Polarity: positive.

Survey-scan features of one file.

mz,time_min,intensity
144.998,0.08,4.1e3
255.010,0.10,3.9e3
167.545,0.12,3.4e3
237.074,0.13,4.8e3
255.006,0.14,4.0e3
272.933,0.14,5.4e3
129.978,0.14,4.3e3
279.910,0.16,4.1e3
130.015,0.16,3.7e3
216.086,0.16,3.5e3
271.913,0.16,3.4e3
230.889,0.17,3.4e3
220.020,0.18,5.8e3
272.936,0.18,5.5e3
145.003,0.19,4.0e3
272.933,0.21,5.7e3
218.151,0.22,1.7e4
216.083,0.23,3.1e3
195.960,0.24,4.4e3
144.999,0.24,4.1e3
231.907,0.25,5.7e3
218.974,0.25,4.4e3
241.979,0.25,3.5e3
202.013,0.26,4.7e3
272.936,0.27,5.9e3
339.067,0.27,3.2e3
273.955,0.27,1.6e4
220.023,0.27,6.4e3
203.222,0.28,4.7e3
271.916,0.29,3.7e3
129.136,0.29,4.6e3
112.111,0.29,3.6e3
146.162,0.30,5.9e3
246.790,0.30,3.9e3
187.054,0.30,2.1e4
171.100,0.30,1.5e4
273.951,0.30,1.4e4
145.006,0.30,7.4e3
168.023,0.30,6.9e3
369.681,0.30,6.5e3
186.033,0.30,4.7e3
82.012,0.31,2.2e4
169.045,0.31,1.6e4
239.966,0.31,1.4e4
146.028,0.31,1.2e4
198.939,0.31,1.1e4
323.091,0.31,7.0e3
168.564,0.31,6.6e3
300.075,0.31,5.3e3
73.530,0.31,5.1e3
159.557,0.31,4.7e3
178.121,0.31,4.5e3
126.100,0.31,4.0e3
251.159,0.31,3.5e3
83.013,0.31,3.1e3
204.133,0.31,2.0e4
129.100,0.31,9.9e3
225.985,0.31,8.8e3
109.073,0.31,4.1e3
213.096,0.31,4.0e3
372.260,0.31,3.3e3
215.089,0.32,2.2e4
218.148,0.32,1.5e4
231.064,0.32,1.4e4
309.166,0.32,9.4e3
238.068,0.32,4.3e3
359.165,0.32,1.9e4
489.121,0.32,1.8e4
524.996,0.32,1.6e4
321.033,0.32,1.3e4
540.972,0.32,1.2e4
527.253,0.32,1.2e4
272.943,0.32,1.1e4
505.098,0.32,1.0e4
420.972,0.32,8.1e3
408.921,0.32,5.0e3
185.111,0.32,4.4e3
264.071,0.32,3.2e3
614.978,0.33,2.2e4
463.030,0.33,2.0e4
647.092,0.33,1.7e4
599.004,0.33,1.5e4
411.013,0.33,1.3e4
320.869,0.33,1.3e4
189.159,0.33,1.3e4
424.896,0.33,1.1e4
579.104,0.33,1.1e4
440.873,0.33,1.1e4
459.101,0.33,1.0e4
455.159,0.33,9.1e3
666.991,0.33,8.8e3
547.997,0.33,8.4e3
361.001,0.33,8.2e3
508.861,0.33,6.2e3
644.834,0.33,6.1e3
595.078,0.33,5.7e3
456.845,0.33,5.5e3
492.885,0.33,5.4e3
356.908,0.33,4.2e3
326.887,0.33,2.2e4
498.904,0.33,2.1e4
355.057,0.33,1.9e4
818.782,0.33,1.9e4
566.892,0.33,1.8e4
578.939,0.33,1.6e4
886.765,0.33,1.6e4
310.911,0.33,1.5e4
854.816,0.33,1.4e4
634.879,0.33,1.3e4
702.866,0.33,1.1e4
480.838,0.33,1.1e4
938.778,0.33,1.1e4
351.989,0.33,1.1e4
396.875,0.33,1.1e4
276.872,0.33,1.0e4
90.975,0.33,9.9e3
178.059,0.33,9.4e3
834.919,0.33,9.3e3
510.951,0.33,9.0e3
766.923,0.33,8.9e3
471.133,0.33,8.0e3
336.015,0.33,7.3e3
646.929,0.33,6.5e3
336.844,0.33,4.6e3
294.939,0.33,4.6e3
496.809,0.33,4.2e3
580.937,0.33,3.4e3
496.978,0.33,3.4e3
197.100,0.34,1.9e4
387.005,0.34,1.9e4
179.089,0.34,1.4e4
231.988,0.34,1.3e4
475.915,0.34,1.1e4
507.010,0.34,9.2e3
507.863,0.34,5.3e3
306.979,0.34,4.1e3
213.074,0.34,1.6e4
192.997,0.34,1.6e4
177.024,0.34,1.3e4
201.931,0.34,1.1e4
196.046,0.34,6.2e3
164.928,0.35,1.4e4
180.904,0.35,1.3e4
196.877,0.35,8.2e3
157.106,0.35,6.0e3
284.993,0.35,3.9e3
222.028,0.35,2.0e4
169.057,0.35,1.5e4
263.012,0.35,1.5e4
151.046,0.35,1.2e4
185.958,0.35,1.1e4
290.145,0.35,9.3e3
337.170,0.35,8.4e3
155.041,0.35,5.5e3
349.935,0.35,5.0e3
232.141,0.35,4.7e3
137.068,0.35,4.6e3
112.085,0.35,4.6e3
468.921,0.35,3.7e3
192.023,0.36,1.5e4
304.161,0.36,1.3e4
152.031,0.36,1.2e4
291.128,0.36,1.2e4
289.943,0.36,1.0e4
409.902,0.36,6.3e3
283.020,0.36,6.3e3
207.995,0.36,3.9e3
382.865,0.36,3.4e3
545.838,0.36,3.4e3
441.852,0.36,3.2e3
391.191,0.36,3.2e3
304.996,0.36,3.1e3
159.075,0.36,2.3e4
126.019,0.36,1.1e4
102.052,0.36,9.4e3
235.018,0.36,8.8e3
233.062,0.36,8.2e3
234.097,0.36,4.4e3
398.837,0.36,4.1e3
223.017,0.36,3.8e3
253.007,0.36,3.7e3
360.029,0.36,3.5e3
142.946,0.36,3.1e3
257.003,0.37,1.2e4
114.065,0.37,1.1e4
332.988,0.37,7.6e3
382.066,0.37,6.1e3
97.026,0.37,5.1e3
430.967,0.37,4.4e3
415.075,0.37,3.8e3
474.926,0.37,3.8e3
80.971,0.37,3.7e3
261.100,0.37,2.4e4
112.998,0.37,2.1e4
365.105,0.37,2.0e4
129.064,0.37,1.3e4
292.103,0.37,1.2e4
381.081,0.37,7.4e3
310.113,0.37,5.7e3
264.115,0.37,5.7e3
332.097,0.38,1.8e4
274.090,0.38,1.2e4
173.040,0.38,9.9e3
138.053,0.38,9.0e3
348.069,0.38,5.0e3
354.972,0.38,4.8e3
227.062,0.38,4.6e3
354.076,0.38,4.5e3
260.053,0.38,4.3e3
136.047,0.38,4.2e3
244.078,0.38,1.8e4
215.053,0.38,1.7e4
102.089,0.38,1.2e4
317.192,0.38,6.1e3
427.097,0.38,5.2e3
335.092,0.38,5.0e3
314.088,0.38,4.9e3
329.193,0.38,4.0e3
70.063,0.38,3.9e3
247.041,0.39,2.4e4
546.303,0.39,1.5e4
263.085,0.39,1.3e4
247.199,0.39,1.2e4
230.094,0.39,1.1e4
705.185,0.39,9.3e3
375.223,0.39,8.7e3
374.217,0.39,7.8e3
285.069,0.39,7.2e3
303.202,0.39,5.8e3
201.087,0.39,5.3e3
245.077,0.39,5.2e3
369.246,0.39,4.9e3
315.183,0.39,4.3e3
382.206,0.39,4.3e3
331.205,0.39,3.8e3
488.261,0.39,3.7e3
416.217,0.39,3.3e3
373.222,0.39,3.3e3
299.084,0.40,1.4e4
259.091,0.40,1.4e4
170.073,0.40,1.1e4
153.099,0.40,9.6e3
188.124,0.40,8.5e3
428.288,0.40,7.9e3
125.069,0.40,7.8e3
371.058,0.40,7.8e3
187.106,0.40,7.7e3
279.092,0.40,7.1e3
327.066,0.40,6.1e3
186.108,0.40,6.1e3
315.057,0.40,5.7e3
112.049,0.40,5.4e3
318.213,0.40,5.4e3
309.178,0.40,5.3e3
403.086,0.40,5.1e3
272.173,0.40,4.6e3
527.162,0.40,4.3e3
461.273,0.40,4.0e3
166.082,0.40,3.9e3
490.250,0.40,3.4e3
347.224,0.40,3.0e3
174.147,0.40,6.7e3
189.123,0.40,6.2e3
199.187,0.40,3.5e3
334.123,0.40,3.2e3
192.029,0.41,8.6e3
147.111,0.42,5.2e3
172.955,0.42,5.4e3
204.995,0.42,4.5e3
207.982,0.42,3.5e3
161.979,0.43,6.4e3
229.152,0.43,3.4e3
270.952,0.43,3.4e3
207.985,0.43,3.2e3
131.928,0.43,4.9e3
204.999,0.43,4.4e3
130.524,0.43,4.3e3
185.114,0.43,4.1e3
179.989,0.44,3.3e3
233.915,0.44,3.1e3
218.151,0.44,8.0e3
193.929,0.44,6.4e3
223.959,0.44,3.9e3
236.070,0.45,2.1e4
136.929,0.45,2.0e4
195.967,0.45,1.7e4
169.034,0.45,1.4e4
218.980,0.45,9.6e3
261.028,0.45,5.4e3
185.111,0.46,3.7e3
236.995,0.46,3.3e3
139.531,0.47,3.6e3
204.993,0.47,3.6e3
266.888,0.48,3.3e3
167.011,0.49,6.2e3
128.949,0.50,1.8e4
156.040,0.50,6.5e3
123.038,0.50,4.9e3
255.942,0.50,3.7e3
110.007,0.51,2.2e4
160.984,0.51,5.0e3
112.005,0.51,3.8e3
112.976,0.51,3.4e3
141.957,0.51,2.2e4
159.969,0.51,6.5e3
139.016,0.51,3.8e3
146.026,0.52,9.7e3
165.045,0.52,3.3e3
141.000,0.52,2.2e4
273.956,0.52,1.7e4
194.153,0.52,1.5e4
88.020,0.52,1.2e4
197.172,0.52,1.0e4
280.094,0.52,9.4e3
231.906,0.52,9.1e3
151.034,0.52,8.0e3
202.037,0.53,1.5e4
125.070,0.53,6.9e3
160.132,0.53,5.9e3
189.124,0.54,1.4e4
327.063,0.54,8.2e3
196.988,0.54,8.0e3
267.059,0.54,4.4e3
315.185,0.54,4.2e3
392.131,0.54,3.8e3
130.087,0.54,7.0e3
186.112,0.54,6.4e3
112.051,0.54,5.1e3
324.058,0.54,3.4e3
280.139,0.55,1.3e4
174.149,0.55,5.0e3
174.004,0.55,4.4e3
353.013,0.55,4.0e3
161.012,0.55,3.8e3
302.119,0.55,3.6e3
170.013,0.55,2.3e4
226.961,0.55,2.2e4
110.976,0.55,2.1e4
252.988,0.55,2.0e4
265.023,0.55,1.7e4
136.026,0.55,1.6e4
309.049,0.55,1.4e4
375.011,0.55,1.3e4
119.019,0.55,1.1e4
343.018,0.55,8.2e3
154.035,0.55,7.4e3
173.012,0.55,7.0e3
393.008,0.55,6.7e3
318.999,0.55,6.1e3
206.032,0.55,6.1e3
304.956,0.55,5.9e3
316.987,0.55,5.8e3
160.018,0.55,5.0e3
270.996,0.55,4.8e3
216.122,0.55,4.7e3
502.986,0.55,4.6e3
146.996,0.55,4.4e3
260.043,0.55,4.3e3
180.543,0.55,4.1e3
371.067,0.55,4.1e3
432.931,0.55,3.7e3
294.015,0.55,3.4e3
354.938,0.55,3.2e3
346.997,0.56,1.8e4
315.023,0.56,1.1e4
424.992,0.56,9.6e3
387.044,0.56,6.5e3
183.007,0.56,5.3e3
191.982,0.56,5.0e3
213.000,0.56,4.7e3
144.102,0.56,3.9e3
249.046,0.56,3.5e3
250.125,0.56,3.4e3
443.005,0.56,3.4e3
197.505,0.56,3.1e3
158.505,0.56,6.3e3
139.018,0.56,6.2e3
145.049,0.56,6.1e3
167.511,0.56,5.7e3
172.044,0.56,3.7e3
377.023,0.56,3.7e3
302.969,0.57,9.2e3
148.044,0.57,9.1e3
232.119,0.57,6.8e3
320.977,0.57,3.3e3
406.144,0.57,4.7e3
96.045,0.57,3.4e3
337.055,0.58,4.2e3
87.026,0.58,3.8e3
135.028,0.59,5.8e3
324.044,0.59,7.6e3
272.967,0.60,9.6e3
374.027,0.60,4.1e3
137.320,0.60,2.1e4
193.003,0.60,1.3e4
205.021,0.60,1.0e4
295.065,0.60,7.8e3
117.519,0.60,5.7e3
357.037,0.60,5.2e3
108.514,0.60,3.9e3
